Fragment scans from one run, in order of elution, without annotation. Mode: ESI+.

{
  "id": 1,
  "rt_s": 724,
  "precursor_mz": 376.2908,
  "msms": [[109.101, 58], [121.101, 100], [123.045, 56], [133.084, 51], [133.101, 71], [139.070, 58], [193.080, 53], [217.066, 61], [218.048, 52], [224.167, 49], [245.123, 67], [298.794, 48], [330.180, 54], [374.137, 52]]
}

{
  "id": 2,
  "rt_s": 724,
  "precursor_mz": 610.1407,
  "msms": [[149.045, 13], [167.054, 33], [239.095, 77], [267.001, 15], [285.009, 53], [299.059, 74], [301.060, 13], [303.021, 17], [355.069, 100], [356.068, 42], [357.065, 20], [400.982, 17], [415.033, 15], [418.994, 30]]
}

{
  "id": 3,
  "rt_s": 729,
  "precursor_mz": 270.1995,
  "msms": [[98.062, 4], [112.076, 8], [126.090, 10], [133.094, 4], [140.105, 9], [167.116, 20], [168.101, 35], [179.114, 4], [197.126, 4], [207.147, 30], [207.190, 4], [225.159, 100], [226.143, 26], [226.159, 21]]
}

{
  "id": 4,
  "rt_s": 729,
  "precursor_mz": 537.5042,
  "msms": [[121.061, 2], [223.058, 2], [254.247, 3], [281.293, 17], [282.275, 100], [283.279, 21], [299.304, 16], [300.311, 3], [310.306, 2], [461.261, 3]]
}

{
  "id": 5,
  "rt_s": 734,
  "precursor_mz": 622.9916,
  "msms": [[246.920, 9], [331.955, 12], [351.955, 13], [353.963, 9], [393.969, 20], [413.976, 17], [415.969, 10], [455.987, 18], [475.995, 22], [477.994, 36], [540.009, 100], [541.016, 18], [558.012, 23], [559.020, 11]]
}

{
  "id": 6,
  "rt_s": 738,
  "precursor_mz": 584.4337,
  "msms": [[134.088, 45], [140.066, 31], [177.111, 40], [178.116, 45], [181.079, 26], [282.273, 75], [301.294, 26], [317.203, 27], [371.224, 52], [372.236, 26], [559.878, 28], [582.366, 100], [582.482, 30], [582.870, 83]]
}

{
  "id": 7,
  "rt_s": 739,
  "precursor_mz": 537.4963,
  "msms": [[254.244, 3], [281.292, 13], [282.278, 100], [283.280, 19], [284.283, 3], [299.305, 14], [300.310, 3], [310.305, 4]]
}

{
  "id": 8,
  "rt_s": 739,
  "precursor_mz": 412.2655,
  "msms": [[107.090, 3], [151.146, 3], [157.015, 3], [162.105, 3], [164.105, 3], [223.016, 2], [250.182, 3], [253.109, 3], [269.217, 2], [307.193, 2], [376.317, 100], [377.322, 14], [378.323, 3], [409.224, 3]]
}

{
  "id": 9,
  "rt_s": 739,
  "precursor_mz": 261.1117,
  "msms": [[121.067, 50], [133.094, 56], [148.067, 52], [154.086, 57], [167.074, 71], [168.080, 67], [168.117, 57], [177.111, 67], [178.155, 58], [197.126, 49], [215.113, 59], [218.122, 48], [220.179, 63], [229.134, 100]]
}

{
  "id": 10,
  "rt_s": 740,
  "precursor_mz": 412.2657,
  "msms": [[109.106, 2], [168.079, 3], [265.156, 2], [291.155, 2], [376.317, 100], [377.322, 30], [378.324, 2]]
}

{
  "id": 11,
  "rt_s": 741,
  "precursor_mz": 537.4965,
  "msms": [[254.245, 3], [281.293, 19], [282.278, 100], [283.280, 16], [284.289, 3], [299.304, 17], [300.306, 2], [310.310, 3]]
}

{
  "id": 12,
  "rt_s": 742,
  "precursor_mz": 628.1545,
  "msms": [[223.062, 76], [225.041, 48], [268.974, 15], [285.008, 50], [299.063, 62], [300.063, 22], [303.021, 23], [355.070, 100], [356.068, 44], [357.071, 22], [359.028, 27], [372.107, 16], [415.256, 16], [429.095, 15]]
}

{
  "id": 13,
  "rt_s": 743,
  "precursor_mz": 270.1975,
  "msms": [[98.059, 4], [112.078, 4], [126.091, 7], [140.106, 15], [149.081, 4], [150.095, 4], [155.074, 3], [167.117, 20], [168.101, 47], [169.082, 8], [207.152, 17], [208.155, 6], [225.160, 100], [226.149, 18]]
}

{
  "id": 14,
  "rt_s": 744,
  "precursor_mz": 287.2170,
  "msms": [[109.099, 25], [119.087, 49], [121.098, 51], [140.105, 45], [142.075, 23], [160.087, 23], [165.126, 29], [173.134, 24], [179.142, 34], [192.119, 22], [205.162, 29], [225.158, 100], [226.154, 26], [231.174, 27]]
}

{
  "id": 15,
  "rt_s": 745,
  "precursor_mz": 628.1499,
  "msms": [[167.056, 13], [223.063, 54], [224.063, 15], [225.042, 42], [285.007, 35], [299.058, 72], [300.062, 18], [303.019, 17], [355.068, 100], [356.069, 26], [357.066, 18], [359.028, 26], [371.099, 17], [373.080, 14]]
}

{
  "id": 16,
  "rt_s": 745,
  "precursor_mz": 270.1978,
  "msms": [[98.060, 21], [126.092, 8], [139.122, 8], [140.107, 11], [141.109, 7], [161.029, 5], [167.119, 16], [168.101, 41], [169.082, 7], [179.125, 4], [207.147, 27], [224.125, 9], [225.158, 100], [226.155, 31]]
}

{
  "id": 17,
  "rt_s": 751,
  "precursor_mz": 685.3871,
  "msms": [[160.048, 83], [223.065, 59], [223.132, 48], [227.052, 57], [309.151, 51], [326.260, 54], [327.277, 59], [358.248, 100], [388.289, 49], [441.213, 48], [551.335, 77], [552.334, 59], [559.532, 58], [608.401, 45]]
}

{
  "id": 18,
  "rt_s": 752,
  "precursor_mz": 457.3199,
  "msms": [[123.049, 69], [125.020, 54], [193.082, 54], [209.072, 100], [233.080, 61], [243.075, 63], [247.164, 46], [295.145, 71], [297.120, 56], [327.141, 46], [353.331, 57], [397.249, 49], [401.226, 81], [455.121, 47]]
}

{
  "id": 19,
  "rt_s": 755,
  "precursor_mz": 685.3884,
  "msms": [[97.103, 69], [123.040, 85], [151.073, 50], [163.148, 50], [197.080, 53], [253.106, 59], [326.267, 71], [358.244, 100], [478.266, 53], [552.334, 81], [553.332, 89], [608.396, 58], [610.398, 67], [665.453, 64]]
}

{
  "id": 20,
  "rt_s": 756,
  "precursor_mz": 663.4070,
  "msms": [[247.205, 9], [327.036, 8], [347.217, 10], [383.147, 12], [439.206, 34], [440.216, 11], [441.214, 10], [495.267, 100], [496.268, 29], [497.275, 10], [551.327, 47], [552.335, 22], [607.391, 44], [661.476, 14]]
}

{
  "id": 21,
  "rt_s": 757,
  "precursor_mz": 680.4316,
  "msms": [[383.137, 7], [439.204, 17], [440.206, 9], [495.265, 99], [496.269, 30], [497.276, 5], [551.325, 100], [552.331, 31], [553.337, 7], [607.387, 67], [608.395, 18], [609.399, 11], [663.452, 27], [664.455, 28]]
}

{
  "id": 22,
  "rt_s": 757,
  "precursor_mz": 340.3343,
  "msms": [[102.092, 67], [109.104, 42], [113.056, 39], [124.101, 48], [164.078, 40], [209.194, 41], [250.193, 64], [268.981, 40], [293.181, 100], [295.166, 38], [296.157, 45], [296.328, 40], [324.303, 40], [338.214, 52]]
}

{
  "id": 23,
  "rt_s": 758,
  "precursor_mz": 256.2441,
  "msms": [[102.093, 42], [118.053, 15], [128.098, 16], [153.055, 16], [154.085, 30], [158.072, 18], [158.151, 31], [159.105, 16], [172.164, 25], [193.120, 19], [194.121, 16], [210.114, 55], [211.117, 29], [212.128, 100]]
}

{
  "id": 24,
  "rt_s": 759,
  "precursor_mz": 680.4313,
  "msms": [[209.077, 5], [383.161, 7], [439.203, 22], [495.267, 98], [496.270, 26], [497.272, 15], [551.328, 100], [552.335, 30], [607.391, 62], [608.392, 30], [609.412, 6], [663.454, 42], [664.455, 14], [665.457, 6]]
}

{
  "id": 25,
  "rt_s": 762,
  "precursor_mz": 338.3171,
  "msms": [[95.082, 50], [166.126, 49], [209.076, 97], [213.094, 44], [229.005, 47], [251.091, 61], [254.138, 46], [267.190, 46], [275.126, 50], [291.118, 66], [292.144, 100], [293.193, 44], [309.120, 45], [311.195, 46]]
}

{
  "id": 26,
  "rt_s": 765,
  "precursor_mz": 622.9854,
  "msms": [[269.935, 10], [331.957, 14], [333.961, 13], [373.975, 12], [393.971, 17], [394.972, 11], [413.980, 16], [415.971, 13], [455.984, 24], [476.000, 20], [477.991, 46], [540.003, 100], [541.001, 13], [558.016, 32]]
}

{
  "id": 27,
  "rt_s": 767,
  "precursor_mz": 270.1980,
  "msms": [[98.060, 6], [126.094, 6], [140.106, 20], [141.088, 9], [141.103, 6], [167.117, 34], [168.101, 59], [169.084, 6], [169.106, 7], [180.131, 7], [207.146, 20], [208.151, 6], [225.160, 100], [226.158, 27]]
}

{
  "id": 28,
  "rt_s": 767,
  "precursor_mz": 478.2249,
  "msms": [[101.060, 8], [131.126, 7], [152.992, 14], [195.177, 7], [223.062, 9], [235.098, 8], [245.113, 7], [267.113, 10], [300.226, 8], [304.068, 8], [345.249, 8], [370.231, 100], [371.236, 27], [387.243, 7]]
}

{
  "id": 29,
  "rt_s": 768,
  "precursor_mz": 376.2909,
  "msms": [[123.045, 71], [129.052, 63], [191.070, 62], [191.132, 56], [215.155, 66], [221.077, 54], [227.179, 56], [237.167, 100], [307.166, 55], [307.241, 77], [315.202, 62], [319.113, 78], [336.147, 55], [341.132, 63]]
}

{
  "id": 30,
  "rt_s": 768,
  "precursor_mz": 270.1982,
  "msms": [[98.061, 5], [112.076, 5], [126.091, 5], [140.106, 11], [167.117, 10], [168.101, 36], [169.090, 7], [179.115, 7], [180.138, 4], [207.147, 22], [224.131, 6], [225.159, 100], [226.144, 32], [227.147, 6]]
}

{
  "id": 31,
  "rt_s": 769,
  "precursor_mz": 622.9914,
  "msms": [[95.088, 11], [269.932, 8], [331.958, 12], [393.975, 20], [413.971, 15], [415.975, 16], [455.997, 25], [457.980, 17], [475.990, 29], [477.984, 27], [540.008, 100], [541.005, 15], [558.010, 31], [621.368, 9]]
}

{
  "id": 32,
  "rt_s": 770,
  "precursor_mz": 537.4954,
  "msms": [[101.061, 3], [245.109, 3], [254.247, 4], [281.293, 13], [282.280, 100], [283.279, 17], [284.284, 5], [299.306, 16], [300.307, 3], [310.307, 5], [370.227, 8], [404.143, 2], [478.267, 3], [479.267, 8]]
}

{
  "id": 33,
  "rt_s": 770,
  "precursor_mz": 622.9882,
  "msms": [[289.944, 15], [291.941, 11], [331.949, 14], [351.957, 15], [393.978, 14], [413.977, 27], [455.981, 14], [456.997, 11], [475.996, 19], [477.995, 32], [540.002, 100], [541.003, 12], [558.021, 41], [602.018, 10]]
}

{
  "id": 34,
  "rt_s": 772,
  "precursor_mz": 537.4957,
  "msms": [[182.091, 2], [255.249, 2], [281.292, 17], [282.279, 100], [283.281, 18], [284.293, 4], [299.303, 13], [300.310, 4], [307.150, 2], [370.232, 6], [371.243, 3], [461.281, 4], [478.255, 8], [520.137, 2]]
}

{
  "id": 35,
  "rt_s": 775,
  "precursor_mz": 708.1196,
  "msms": [[223.064, 39], [225.055, 43], [285.012, 34], [299.059, 36], [300.058, 30], [301.057, 40], [355.068, 44], [356.068, 63], [357.069, 100], [358.066, 44], [359.030, 35], [360.029, 33], [361.025, 69], [431.088, 24]]
}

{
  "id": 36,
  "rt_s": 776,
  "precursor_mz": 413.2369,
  "msms": [[101.074, 8], [109.100, 5], [138.074, 5], [151.154, 4], [171.006, 16], [179.067, 6], [179.111, 4], [181.082, 7], [189.016, 53], [190.017, 6], [267.118, 6], [301.140, 100], [302.145, 18], [348.150, 4]]
}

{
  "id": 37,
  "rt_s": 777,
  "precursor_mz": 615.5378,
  "msms": [[109.103, 61], [123.123, 36], [137.057, 51], [182.054, 75], [189.018, 37], [197.075, 38], [219.064, 39], [223.094, 50], [253.032, 35], [404.957, 35], [413.267, 88], [559.528, 100], [612.458, 36], [613.508, 56]]
}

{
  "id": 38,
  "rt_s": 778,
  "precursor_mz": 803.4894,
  "msms": [[301.141, 12], [302.142, 2], [413.265, 100], [414.267, 26], [415.273, 4]]
}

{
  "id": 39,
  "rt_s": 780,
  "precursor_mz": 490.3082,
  "msms": [[97.068, 6], [149.095, 5], [173.033, 7], [249.066, 14], [263.203, 4], [305.130, 67], [306.134, 14], [361.191, 100], [362.190, 18], [397.138, 5], [417.255, 38], [418.254, 14], [473.323, 15], [474.320, 8]]
}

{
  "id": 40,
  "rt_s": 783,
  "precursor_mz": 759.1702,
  "msms": [[167.054, 18], [225.040, 17], [239.093, 62], [281.047, 30], [299.061, 100], [300.057, 34], [355.071, 40], [359.028, 63], [360.026, 22], [361.023, 17], [415.033, 36], [416.032, 19], [429.087, 21], [503.102, 17]]
}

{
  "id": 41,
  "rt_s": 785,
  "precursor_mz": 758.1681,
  "msms": [[149.048, 24], [167.055, 58], [221.085, 22], [225.041, 28], [239.093, 90], [299.059, 100], [300.061, 47], [301.057, 22], [355.068, 52], [359.024, 87], [415.031, 40], [417.033, 23], [429.088, 31], [503.105, 29]]
}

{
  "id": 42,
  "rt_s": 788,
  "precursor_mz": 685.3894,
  "msms": [[123.047, 53], [133.084, 68], [197.081, 64], [202.999, 52], [225.044, 100], [237.120, 93], [295.106, 51], [307.148, 60], [359.030, 74], [381.184, 50], [413.304, 52], [429.084, 66], [488.374, 50], [668.336, 48]]
}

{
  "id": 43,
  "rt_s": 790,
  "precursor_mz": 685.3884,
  "msms": [[123.119, 73], [173.081, 64], [203.027, 56], [205.087, 61], [217.113, 71], [224.070, 87], [291.156, 52], [361.271, 56], [495.271, 100], [497.271, 84], [559.507, 67], [608.389, 83], [609.380, 66], [665.468, 57]]
}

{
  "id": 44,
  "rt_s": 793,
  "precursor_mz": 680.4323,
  "msms": [[439.204, 24], [440.208, 4], [495.267, 95], [496.267, 32], [497.273, 7], [551.327, 100], [552.331, 33], [553.338, 9], [607.391, 79], [608.396, 35], [609.400, 8], [663.453, 46], [664.456, 28], [665.462, 3]]
}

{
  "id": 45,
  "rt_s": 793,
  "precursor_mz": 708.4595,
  "msms": [[383.144, 8], [439.203, 25], [495.268, 92], [496.266, 40], [551.327, 100], [552.331, 34], [553.331, 13], [607.393, 82], [608.392, 47], [650.492, 8], [663.453, 93], [664.462, 65], [705.516, 16], [706.507, 12]]
}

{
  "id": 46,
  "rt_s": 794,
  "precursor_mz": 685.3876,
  "msms": [[440.206, 27], [441.206, 25], [496.269, 59], [497.269, 53], [552.333, 71], [553.336, 100], [608.396, 40], [609.392, 70], [665.461, 39]]
}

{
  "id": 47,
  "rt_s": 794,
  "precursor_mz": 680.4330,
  "msms": [[383.142, 4], [439.204, 23], [440.203, 6], [495.264, 100], [496.269, 32], [497.270, 7], [551.328, 89], [552.332, 33], [553.336, 8], [607.390, 72], [608.395, 30], [609.398, 7], [663.453, 41], [664.456, 21]]
}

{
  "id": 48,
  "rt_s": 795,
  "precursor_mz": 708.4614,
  "msms": [[439.199, 9], [495.266, 100], [496.267, 35], [497.266, 6], [551.325, 99], [552.328, 34], [607.390, 98], [608.391, 33], [609.398, 10], [663.452, 80], [664.458, 34], [665.456, 5], [705.515, 13], [706.504, 6]]
}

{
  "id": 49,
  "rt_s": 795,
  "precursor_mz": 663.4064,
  "msms": [[138.909, 3], [316.997, 3], [383.140, 11], [439.204, 39], [440.208, 9], [495.265, 100], [496.268, 27], [497.270, 5], [551.330, 51], [552.331, 16], [553.349, 5], [607.390, 36], [608.394, 16], [661.480, 3]]
}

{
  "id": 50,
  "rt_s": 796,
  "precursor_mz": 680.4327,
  "msms": [[439.202, 22], [440.205, 4], [495.264, 100], [496.267, 27], [497.270, 6], [551.327, 93], [552.332, 35], [553.334, 7], [607.390, 70], [608.393, 28], [609.397, 4], [663.450, 49], [664.455, 17], [665.460, 6]]
}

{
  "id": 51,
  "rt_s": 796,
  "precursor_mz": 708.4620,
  "msms": [[316.994, 4], [439.202, 17], [440.202, 3], [495.265, 66], [496.269, 23], [497.261, 7], [551.329, 100], [552.329, 26], [607.390, 97], [608.391, 29], [609.392, 7], [663.451, 64], [664.456, 25], [665.467, 7]]
}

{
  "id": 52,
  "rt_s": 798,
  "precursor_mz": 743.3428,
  "msms": [[205.080, 3], [239.121, 3], [265.178, 3], [290.111, 4], [372.739, 3], [463.289, 3], [684.354, 3], [685.334, 4], [685.436, 100], [686.438, 43], [687.443, 15], [703.452, 5], [704.454, 3], [741.405, 3]]
}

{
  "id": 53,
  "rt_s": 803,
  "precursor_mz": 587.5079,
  "msms": [[119.082, 54], [123.081, 50], [141.129, 52], [185.033, 53], [209.078, 91], [277.171, 54], [316.990, 100], [318.980, 58], [409.322, 57], [473.387, 75], [529.233, 56], [529.457, 70], [531.482, 51], [584.898, 61]]
}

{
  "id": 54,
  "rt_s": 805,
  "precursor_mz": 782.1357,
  "msms": [[167.058, 27], [223.061, 36], [285.010, 29], [287.005, 23], [299.060, 46], [300.062, 60], [301.059, 44], [355.067, 81], [356.066, 53], [357.066, 100], [358.069, 34], [360.024, 31], [361.022, 37], [431.087, 28]]
}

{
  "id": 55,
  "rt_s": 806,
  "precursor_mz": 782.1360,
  "msms": [[223.064, 29], [285.011, 24], [286.012, 27], [299.061, 71], [300.059, 46], [301.059, 57], [355.067, 52], [356.072, 54], [357.069, 100], [358.070, 36], [359.027, 43], [359.064, 24], [361.026, 60], [372.097, 24]]
}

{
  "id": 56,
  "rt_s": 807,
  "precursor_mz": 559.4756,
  "msms": [[150.088, 53], [159.027, 58], [181.082, 88], [237.105, 60], [261.063, 54], [301.211, 60], [335.228, 49], [363.190, 49], [371.164, 48], [409.251, 56], [504.466, 62], [515.324, 50], [556.437, 54], [557.434, 100]]
}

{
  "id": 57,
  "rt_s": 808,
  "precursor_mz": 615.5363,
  "msms": [[131.010, 35], [163.154, 37], [164.079, 36], [209.074, 63], [227.117, 36], [255.134, 35], [266.167, 78], [271.148, 36], [293.128, 41], [376.321, 40], [559.534, 100], [560.509, 46], [581.453, 39], [613.515, 43]]
}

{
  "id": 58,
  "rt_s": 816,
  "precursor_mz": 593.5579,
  "msms": [[101.058, 7], [165.091, 7], [179.068, 11], [197.075, 7], [256.972, 7], [273.176, 7], [277.173, 7], [309.324, 13], [309.354, 7], [310.310, 100], [311.309, 14], [327.335, 13], [328.336, 11], [417.218, 7]]
}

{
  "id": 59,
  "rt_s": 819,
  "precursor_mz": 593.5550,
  "msms": [[217.099, 5], [253.115, 6], [278.175, 6], [299.305, 8], [309.325, 24], [310.276, 9], [310.309, 100], [311.309, 29], [325.837, 6], [327.343, 19], [328.340, 6], [408.085, 6], [429.203, 5], [560.155, 7]]
}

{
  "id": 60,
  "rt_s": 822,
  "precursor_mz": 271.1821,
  "msms": [[98.061, 11], [126.090, 10], [128.060, 4], [140.109, 13], [141.090, 4], [167.120, 23], [168.101, 45], [169.087, 10], [179.119, 5], [207.149, 18], [225.160, 100], [226.151, 13], [230.136, 4], [269.180, 4]]
}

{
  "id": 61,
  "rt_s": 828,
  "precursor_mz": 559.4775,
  "msms": [[123.040, 8], [215.023, 8], [219.181, 9], [223.095, 8], [253.116, 7], [273.124, 9], [273.180, 100], [274.182, 17], [478.380, 8], [499.360, 24], [499.437, 7], [557.281, 9], [557.414, 12], [557.478, 9]]
}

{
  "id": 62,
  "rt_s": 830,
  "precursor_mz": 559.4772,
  "msms": [[118.970, 5], [124.087, 5], [175.032, 5], [271.154, 5], [271.173, 6], [271.235, 4], [273.178, 100], [274.182, 17], [295.110, 6], [311.164, 5], [439.408, 5], [499.382, 22], [557.436, 7], [557.493, 10]]
}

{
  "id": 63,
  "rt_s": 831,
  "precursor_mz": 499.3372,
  "msms": [[124.043, 4], [138.941, 5], [153.138, 4], [181.082, 4], [193.114, 4], [237.111, 4], [253.131, 3], [271.115, 4], [271.161, 12], [273.179, 100], [274.181, 21], [309.066, 3], [442.803, 4], [451.270, 6]]
}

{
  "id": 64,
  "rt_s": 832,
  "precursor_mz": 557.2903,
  "msms": [[196.142, 4], [211.043, 4], [271.160, 7], [273.179, 100], [274.183, 17], [285.017, 4], [289.184, 5], [291.193, 4], [458.418, 4], [465.287, 5], [499.371, 33], [500.370, 11], [501.381, 5], [555.420, 4]]
}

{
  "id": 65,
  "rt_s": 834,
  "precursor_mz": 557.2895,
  "msms": [[127.121, 3], [206.124, 3], [237.114, 10], [251.119, 4], [271.160, 8], [272.165, 4], [273.179, 100], [274.182, 16], [279.127, 4], [307.142, 3], [425.211, 3], [499.373, 31], [500.371, 5], [555.280, 3]]
}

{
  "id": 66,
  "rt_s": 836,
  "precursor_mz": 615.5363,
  "msms": [[176.064, 9], [203.024, 10], [217.109, 10], [225.112, 11], [271.166, 17], [273.180, 100], [314.060, 10], [353.005, 9], [407.275, 9], [496.992, 10], [499.367, 19], [548.423, 10], [559.520, 18], [613.551, 18]]
}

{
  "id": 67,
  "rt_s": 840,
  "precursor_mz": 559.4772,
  "msms": [[124.084, 36], [158.961, 36], [175.043, 38], [211.094, 28], [217.106, 45], [251.032, 36], [273.183, 100], [274.175, 42], [299.059, 29], [309.179, 32], [315.151, 28], [355.234, 31], [557.446, 37], [557.494, 41]]
}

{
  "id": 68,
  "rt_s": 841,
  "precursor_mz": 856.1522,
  "msms": [[223.063, 16], [299.059, 28], [300.063, 21], [301.058, 24], [355.066, 43], [356.068, 100], [357.066, 42], [359.036, 27], [360.027, 26], [371.101, 15], [372.110, 15], [373.097, 19], [374.091, 18], [431.087, 14]]
}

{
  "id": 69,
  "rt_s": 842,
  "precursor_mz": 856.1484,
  "msms": [[216.920, 37], [223.065, 28], [299.060, 100], [300.065, 38], [355.070, 99], [356.072, 86], [357.069, 70], [358.070, 57], [359.020, 33], [360.034, 37], [361.022, 41], [371.097, 38], [373.107, 27], [432.084, 31]]
}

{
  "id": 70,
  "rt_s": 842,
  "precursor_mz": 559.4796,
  "msms": [[131.007, 67], [160.910, 50], [181.088, 47], [216.978, 51], [217.079, 55], [226.953, 84], [273.112, 55], [307.051, 52], [315.153, 56], [354.899, 67], [364.157, 52], [366.158, 48], [517.288, 49], [557.498, 100]]
}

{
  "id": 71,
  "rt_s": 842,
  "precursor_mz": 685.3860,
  "msms": [[131.006, 41], [211.043, 42], [216.921, 100], [218.919, 49], [226.952, 56], [318.994, 56], [326.170, 41], [329.128, 42], [359.033, 70], [559.524, 50], [629.505, 42], [682.275, 69], [683.568, 55], [683.610, 52]]
}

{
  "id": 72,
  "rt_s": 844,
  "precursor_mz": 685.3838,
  "msms": [[133.983, 31], [158.964, 69], [216.918, 100], [218.922, 47], [226.953, 86], [235.057, 34], [251.035, 45], [292.191, 32], [410.166, 32], [496.260, 31], [615.583, 42], [682.428, 32], [682.567, 34], [683.600, 58]]
}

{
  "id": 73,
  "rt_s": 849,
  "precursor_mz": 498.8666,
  "msms": [[158.964, 100], [162.995, 6], [179.064, 5], [222.125, 6], [226.949, 61], [251.028, 10], [251.161, 8], [277.167, 6], [295.269, 6], [323.021, 5], [371.197, 6], [433.255, 7], [437.265, 6], [451.263, 11]]
}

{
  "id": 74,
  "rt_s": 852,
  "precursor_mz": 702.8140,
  "msms": [[158.963, 20], [226.951, 100], [227.952, 2], [294.938, 6], [362.925, 18], [430.910, 8]]
}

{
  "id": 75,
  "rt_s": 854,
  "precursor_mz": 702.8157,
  "msms": [[158.964, 25], [226.951, 100], [227.951, 5], [228.950, 3], [294.936, 3], [362.924, 13], [430.918, 4]]
}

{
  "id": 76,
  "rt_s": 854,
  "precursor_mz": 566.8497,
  "msms": [[158.964, 100], [169.101, 5], [226.949, 87], [227.954, 7], [281.300, 5], [282.279, 69], [283.277, 9], [299.303, 12], [309.328, 14], [310.312, 53], [311.310, 15], [327.335, 6], [461.235, 5], [506.240, 5]]
}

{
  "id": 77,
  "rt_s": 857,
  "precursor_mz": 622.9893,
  "msms": [[247.931, 8], [290.926, 9], [331.955, 7], [333.947, 8], [351.956, 8], [393.972, 24], [413.976, 13], [415.969, 15], [455.991, 22], [475.993, 23], [477.986, 30], [540.004, 100], [541.013, 18], [558.010, 41]]
}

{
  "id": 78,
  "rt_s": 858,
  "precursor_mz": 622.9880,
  "msms": [[289.948, 8], [331.955, 15], [351.965, 11], [352.942, 8], [353.954, 9], [393.967, 17], [413.975, 22], [415.979, 14], [455.984, 31], [475.993, 25], [477.987, 27], [540.008, 100], [541.004, 9], [558.017, 41]]
}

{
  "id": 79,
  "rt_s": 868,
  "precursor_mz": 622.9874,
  "msms": [[289.948, 10], [331.952, 15], [351.958, 10], [393.968, 20], [413.974, 19], [415.973, 18], [455.987, 29], [457.979, 9], [475.997, 23], [477.988, 48], [540.006, 100], [541.007, 16], [558.017, 43], [559.019, 8]]
}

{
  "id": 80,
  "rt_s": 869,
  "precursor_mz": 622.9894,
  "msms": [[289.943, 7], [291.941, 5], [331.956, 14], [351.961, 9], [393.969, 17], [395.963, 7], [413.979, 13], [415.975, 12], [455.989, 20], [475.996, 21], [477.990, 35], [540.007, 100], [541.008, 11], [558.018, 29]]
}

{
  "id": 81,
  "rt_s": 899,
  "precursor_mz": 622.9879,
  "msms": [[287.945, 6], [289.945, 9], [331.953, 11], [351.960, 11], [353.955, 5], [393.971, 24], [413.977, 12], [415.971, 16], [455.988, 18], [475.991, 24], [477.988, 40], [540.005, 100], [541.007, 14], [558.016, 35]]
}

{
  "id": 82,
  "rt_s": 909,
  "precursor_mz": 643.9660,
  "msms": [[133.972, 33], [206.978, 36], [266.939, 25], [335.843, 29], [361.090, 38], [379.150, 34], [418.039, 25], [448.174, 29], [459.807, 26], [520.917, 27], [540.015, 27], [575.684, 25], [602.013, 100], [613.771, 32]]
}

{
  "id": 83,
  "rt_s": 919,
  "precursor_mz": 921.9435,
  "msms": [[140.072, 43], [519.689, 49], [622.020, 100], [623.031, 38], [750.664, 42], [755.610, 31], [771.629, 42], [793.253, 43], [809.092, 38]]
}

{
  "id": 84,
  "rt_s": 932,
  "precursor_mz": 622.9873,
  "msms": [[289.941, 7], [331.953, 14], [351.958, 11], [393.970, 22], [413.976, 16], [415.971, 12], [455.985, 22], [457.985, 9], [475.994, 25], [477.989, 36], [478.984, 6], [540.006, 100], [541.008, 12], [558.017, 35]]
}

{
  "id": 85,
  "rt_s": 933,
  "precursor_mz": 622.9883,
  "msms": [[289.943, 10], [329.958, 6], [331.954, 12], [351.960, 9], [393.970, 28], [413.978, 15], [415.974, 16], [455.988, 21], [457.983, 7], [475.994, 25], [477.989, 40], [540.006, 100], [541.009, 13], [558.017, 36]]
}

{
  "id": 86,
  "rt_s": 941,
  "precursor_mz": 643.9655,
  "msms": [[125.995, 31], [195.088, 34], [196.961, 27], [317.156, 28], [393.965, 26], [399.100, 33], [418.818, 33], [443.151, 26], [444.706, 26], [458.987, 26], [489.960, 29], [592.824, 33], [598.786, 30], [602.018, 100]]
}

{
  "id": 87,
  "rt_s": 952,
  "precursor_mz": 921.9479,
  "msms": [[180.059, 44], [209.095, 41], [292.988, 59], [301.202, 33], [305.250, 33], [622.022, 100], [624.034, 37], [643.995, 39], [645.028, 35], [711.732, 41], [757.640, 41], [758.591, 33], [777.601, 37], [835.760, 34]]
}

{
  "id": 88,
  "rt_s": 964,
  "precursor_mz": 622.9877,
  "msms": [[289.945, 8], [331.954, 14], [351.958, 9], [373.963, 6], [393.970, 22], [413.977, 17], [415.973, 15], [455.987, 18], [457.981, 7], [475.993, 18], [477.989, 38], [540.005, 100], [541.008, 15], [558.015, 31]]
}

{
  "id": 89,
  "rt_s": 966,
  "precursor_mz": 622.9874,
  "msms": [[289.940, 8], [291.936, 5], [331.954, 14], [351.961, 9], [353.953, 5], [393.970, 26], [413.976, 17], [415.971, 15], [455.987, 19], [475.995, 20], [477.988, 40], [540.006, 100], [541.010, 12], [558.017, 30]]
}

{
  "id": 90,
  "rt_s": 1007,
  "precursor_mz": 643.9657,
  "msms": [[142.981, 62], [168.000, 71], [306.998, 62], [398.774, 57], [458.326, 87], [464.168, 83], [475.756, 76], [485.905, 64], [499.902, 64], [602.030, 100], [626.983, 74]]
}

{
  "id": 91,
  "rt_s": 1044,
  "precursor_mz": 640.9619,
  "msms": [[288.799, 48], [478.851, 46], [499.892, 51], [523.776, 41], [585.770, 39], [602.010, 100], [637.967, 59]]
}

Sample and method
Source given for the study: Colostethus panamansis
Acquired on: maXis
Run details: extract: ethyl acetate; setting: dorsal skin; medium: R2A broth
Study: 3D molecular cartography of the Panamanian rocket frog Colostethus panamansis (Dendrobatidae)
